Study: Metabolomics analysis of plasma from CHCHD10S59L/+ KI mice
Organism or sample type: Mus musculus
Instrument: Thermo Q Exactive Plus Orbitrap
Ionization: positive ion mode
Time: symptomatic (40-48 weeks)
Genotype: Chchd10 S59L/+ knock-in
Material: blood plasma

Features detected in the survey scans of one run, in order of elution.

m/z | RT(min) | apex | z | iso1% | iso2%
404.210 | 2.52 | 4.1e5 | - | - | -
404.017 | 2.53 | 5.4e5 | - | - | -
402.016 | 2.53 | 3.9e5 | - | - | -
110.021 | 2.53 | 3.4e5 | - | - | -
420.235 | 2.53 | 3.9e5 | - | - | -
403.206 | 2.54 | 1.4e6 | - | - | -
221.165 | 2.54 | 5.1e5 | - | - | -
61.041 | 2.54 | 1.6e6 | - | - | -
392.211 | 2.54 | 1.3e6 | - | - | -
311.234 | 2.54 | 6.6e5 | - | - | -
142.123 | 2.54 | 5.9e5 | - | - | -
188.129 | 2.54 | 5.3e5 | - | - | -
430.129 | 2.54 | 5.0e5 | - | - | -
341.245 | 2.54 | 4.9e5 | - | - | -
124.112 | 2.54 | 4.8e5 | - | - | -
139.051 | 2.54 | 4.5e5 | - | - | -
153.066 | 2.54 | 3.9e5 | - | - | -
86.097 | 2.54 | 3.8e5 | - | - | -
270.182 | 2.54 | 3.3e5 | - | - | -
171.077 | 2.54 | 2.9e5 | - | - | -
144.982 | 2.54 | 9.8e5 | - | - | -
223.145 | 2.54 | 9.5e5 | - | - | -
378.165 | 2.54 | 6.7e5 | - | - | -
392.201 | 2.55 | 1.0e6 | 1 | 24 | -
151.116 | 2.55 | 9.8e5 | - | - | -
130.050 | 2.55 | 4.0e5 | - | - | -
449.150 | 2.55 | 3.8e5 | - | - | -
394.208 | 2.55 | 3.3e5 | - | - | -
490.819 | 2.55 | 1.3e6 | - | - | -
217.082 | 2.55 | 8.0e5 | - | - | -
219.113 | 2.55 | 3.5e5 | - | - | -
213.124 | 2.56 | 8.4e5 | - | - | -
143.118 | 2.56 | 4.5e5 | - | - | -
311.159 | 2.56 | 3.7e5 | - | - | -
231.154 | 2.56 | 3.5e5 | - | - | -
80.050 | 2.56 | 3.3e5 | - | - | -
242.187 | 2.56 | 2.9e5 | - | - | -
238.094 | 2.57 | 6.8e5 | - | - | -
185.129 | 2.57 | 3.8e5 | - | - | -
99.117 | 2.57 | 5.4e5 | - | - | -
187.145 | 2.58 | 1.6e6 | 1 | 11 | -
212.140 | 2.58 | 1.3e6 | - | - | -
239.064 | 2.58 | 6.9e5 | - | - | -
152.107 | 2.58 | 2.9e5 | - | - | -
61.041 | 2.58 | 1.6e6 | - | - | -
364.122 | 2.58 | 9.4e5 | 1 | 16 | -
230.248 | 2.58 | 5.1e5 | - | - | -
296.259 | 2.58 | 4.9e5 | - | - | -
181.053 | 2.58 | 4.3e5 | - | - | -
210.161 | 2.58 | 3.2e5 | - | - | -
153.091 | 2.58 | 3.0e5 | - | - | -
71.086 | 2.58 | 9.4e5 | - | - | -
199.181 | 2.58 | 5.6e5 | - | - | -
428.219 | 2.58 | 4.6e5 | - | - | -
85.102 | 2.59 | 1.1e6 | - | - | -
270.143 | 2.59 | 9.2e5 | - | - | -
273.049 | 2.59 | 8.3e5 | - | - | -
210.110 | 2.59 | 7.9e5 | - | - | -
416.201 | 2.59 | 5.9e5 | 1 | 23 | -
280.164 | 2.59 | 3.9e5 | - | - | -
236.137 | 2.59 | 3.9e5 | - | - | -
361.195 | 2.60 | 6.4e5 | 1 | 27 | -
256.074 | 2.60 | 5.5e5 | - | - | -
254.148 | 2.60 | 5.3e5 | - | - | -
83.086 | 2.60 | 3.1e5 | - | - | -
136.062 | 2.61 | 1.1e6 | 1 | 8 | -
187.225 | 2.61 | 5.9e5 | - | - | -
617.387 | 2.62 | 2.9e5 | - | - | -
395.401 | 2.62 | 7.1e5 | 1 | 30 | -
417.381 | 2.62 | 4.9e5 | 1 | 23 | -
291.244 | 2.63 | 7.0e5 | - | - | -
212.165 | 2.63 | 4.2e5 | - | - | -
228.124 | 2.63 | 2.9e5 | - | - | -
186.149 | 2.65 | 3.6e5 | - | - | -
325.249 | 2.65 | 2.2e6 | - | - | -
311.234 | 2.65 | 5.3e5 | - | - | -
257.095 | 2.66 | 5.0e5 | - | - | -
378.212 | 2.66 | 4.9e5 | - | - | -
172.206 | 2.67 | 1.1e6 | - | - | -
158.118 | 2.67 | 4.7e5 | - | - | -
363.211 | 2.67 | 3.7e5 | - | - | -
216.124 | 2.67 | 1.2e6 | 1 | 12 | -
112.051 | 2.68 | 9.5e5 | - | - | -
278.106 | 2.68 | 3.3e5 | - | - | -
548.326 | 2.68 | 2.0e6 | 1 | 33 | 32
74.097 | 2.68 | 1.8e6 | - | - | -
431.238 | 2.68 | 1.8e6 | 1 | 28 | -
156.102 | 2.68 | 1.3e6 | - | - | -
139.076 | 2.68 | 3.8e5 | - | - | -
342.140 | 2.69 | 2.0e6 | 1 | 13 | -
296.259 | 2.69 | 9.7e5 | 1 | 19 | -
326.253 | 2.69 | 4.4e5 | - | - | -
280.264 | 2.69 | 4.0e5 | - | - | -
405.222 | 2.70 | 6.9e5 | 1 | 25 | -
327.202 | 2.70 | 6.5e5 | 1 | 17 | -
238.156 | 2.70 | 6.8e5 | - | - | -
253.264 | 2.70 | 5.0e5 | - | - | -
204.087 | 2.70 | 4.7e5 | - | - | -
296.137 | 2.70 | 3.9e5 | - | - | -
269.096 | 2.71 | 5.9e5 | - | - | -
158.191 | 2.71 | 3.7e5 | - | - | -
344.229 | 2.72 | 1.6e6 | 1 | 16 | -
164.090 | 2.72 | 3.8e5 | - | - | -
146.060 | 2.73 | 1.2e6 | - | - | -
414.338 | 2.73 | 9.1e5 | 1 | 38 | -
430.390 | 2.73 | 3.4e5 | - | - | -
284.332 | 2.74 | 1.4e6 | - | - | -
335.197 | 2.74 | 3.4e5 | 1 | 21 | -
516.300 | 2.75 | 3.3e5 | - | - | -
533.327 | 2.75 | 7.9e5 | - | - | -
498.290 | 2.76 | 3.5e5 | - | - | -
383.266 | 2.77 | 5.1e5 | 1 | 21 | -
301.177 | 2.78 | 5.9e5 | 1 | 16 | -
448.236 | 2.78 | 4.6e5 | - | - | -
391.341 | 2.78 | 3.3e5 | - | - | -
231.135 | 2.78 | 3.0e5 | - | - | -
364.122 | 2.78 | 2.9e5 | - | - | -
253.101 | 2.79 | 1.9e6 | - | - | -
528.344 | 2.79 | 3.0e5 | - | - | -
223.093 | 2.82 | 3.4e5 | - | - | -
169.076 | 2.82 | 8.4e5 | - | - | -
72.045 | 2.84 | 3.1e5 | - | - | -
221.111 | 2.84 | 2.0e6 | 1 | 15 | -
387.175 | 2.84 | 8.2e5 | - | - | -
226.155 | 2.84 | 7.0e5 | - | - | -
627.537 | 2.85 | 2.1e6 | 1 | 45 | 15
427.118 | 2.85 | 9.7e5 | - | - | -
244.166 | 2.85 | 5.3e5 | 1 | 14 | -
285.335 | 2.86 | 3.0e5 | - | - | -
530.342 | 2.86 | 6.7e5 | 1 | 36 | -
402.359 | 2.87 | 4.6e5 | - | - | -
128.062 | 2.88 | 5.3e5 | - | - | -
447.232 | 2.88 | 1.6e6 | - | - | -
256.074 | 2.88 | 8.3e5 | - | - | -
179.026 | 2.88 | 7.3e5 | - | - | -
183.039 | 2.88 | 3.1e5 | - | - | -
179.044 | 2.89 | 1.5e6 | - | - | -
61.041 | 2.89 | 1.1e6 | - | - | -
366.338 | 2.89 | 2.2e6 | - | - | -
237.106 | 2.89 | 8.9e5 | - | - | -
165.028 | 2.89 | 8.1e5 | - | - | -
141.070 | 2.89 | 4.0e5 | - | - | -
319.275 | 2.89 | 3.2e5 | - | - | -
164.035 | 2.89 | 3.2e5 | - | - | -
257.304 | 2.90 | 1.4e6 | - | - | -
390.338 | 2.90 | 1.1e6 | - | - | -
370.369 | 2.90 | 1.0e6 | 1 | 29 | -
368.354 | 2.90 | 5.7e5 | 1 | 30 | -
170.073 | 2.90 | 4.6e5 | - | - | -
138.995 | 2.91 | 1.7e6 | 1 | 9 | 32
224.056 | 2.91 | 9.8e5 | - | - | -
181.042 | 2.91 | 9.8e5 | - | - | -
178.050 | 2.91 | 5.6e5 | - | - | -
367.341 | 2.91 | 5.5e5 | - | - | -
226.053 | 2.91 | 3.3e5 | - | - | -
639.902 | 2.91 | 3.2e5 | - | - | -
549.418 | 2.91 | 3.1e5 | - | - | -
375.175 | 2.92 | 7.0e5 | - | - | -
151.097 | 2.92 | 3.5e5 | - | - | -
599.505 | 2.93 | 3.0e5 | - | - | -
639.400 | 2.93 | 3.4e5 | - | - | -
391.206 | 2.93 | 3.1e5 | - | - | -
112.051 | 2.94 | 9.8e5 | - | - | -
385.159 | 2.95 | 3.2e5 | - | - | -
342.338 | 2.96 | 1.7e6 | 1 | 22 | -
389.190 | 2.96 | 1.5e6 | 1 | 24 | -
342.140 | 2.96 | 1.7e6 | - | - | -
375.211 | 2.96 | 7.4e5 | - | - | -
275.161 | 2.96 | 7.9e5 | 1 | 12 | -
61.041 | 2.97 | 1.3e6 | - | - | -
166.106 | 2.97 | 3.1e5 | - | - | -
166.073 | 2.99 | 1.9e6 | - | - | -
127.073 | 3.02 | 4.1e5 | - | - | -
117.070 | 3.02 | 7.0e5 | - | - | -
190.050 | 3.02 | 3.9e5 | - | - | -
221.129 | 3.02 | 3.1e5 | - | - | -
141.959 | 3.03 | 4.8e5 | - | - | -
258.117 | 3.03 | 4.1e5 | - | - | -
508.829 | 3.04 | 5.2e5 | - | - | -
603.536 | 3.04 | 5.1e5 | - | - | -
83.061 | 3.05 | 1.7e6 | - | - | -
61.041 | 3.05 | 1.2e6 | - | - | -
141.070 | 3.05 | 9.0e5 | - | - | -
412.145 | 3.05 | 6.5e5 | - | - | -
361.159 | 3.05 | 5.9e5 | - | - | -
240.175 | 3.05 | 4.7e5 | 1 | 17 | 30
371.229 | 3.05 | 3.0e5 | - | - | -
191.063 | 3.05 | 4.6e5 | - | - | -
167.063 | 3.06 | 5.0e5 | - | - | -
571.047 | 3.06 | 3.9e5 | - | - | -
388.255 | 3.06 | 1.9e6 | - | - | -
198.058 | 3.06 | 1.3e6 | - | - | -
152.034 | 3.06 | 8.6e5 | - | - | -
359.143 | 3.06 | 4.0e5 | - | - | -
488.823 | 3.06 | 3.5e5 | - | - | -
154.032 | 3.06 | 3.2e5 | - | - | -
225.050 | 3.07 | 1.9e6 | 1 | 13 | -
83.061 | 3.07 | 1.2e6 | - | - | -
61.041 | 3.07 | 1.1e6 | - | - | -
140.992 | 3.07 | 6.4e5 | - | - | -
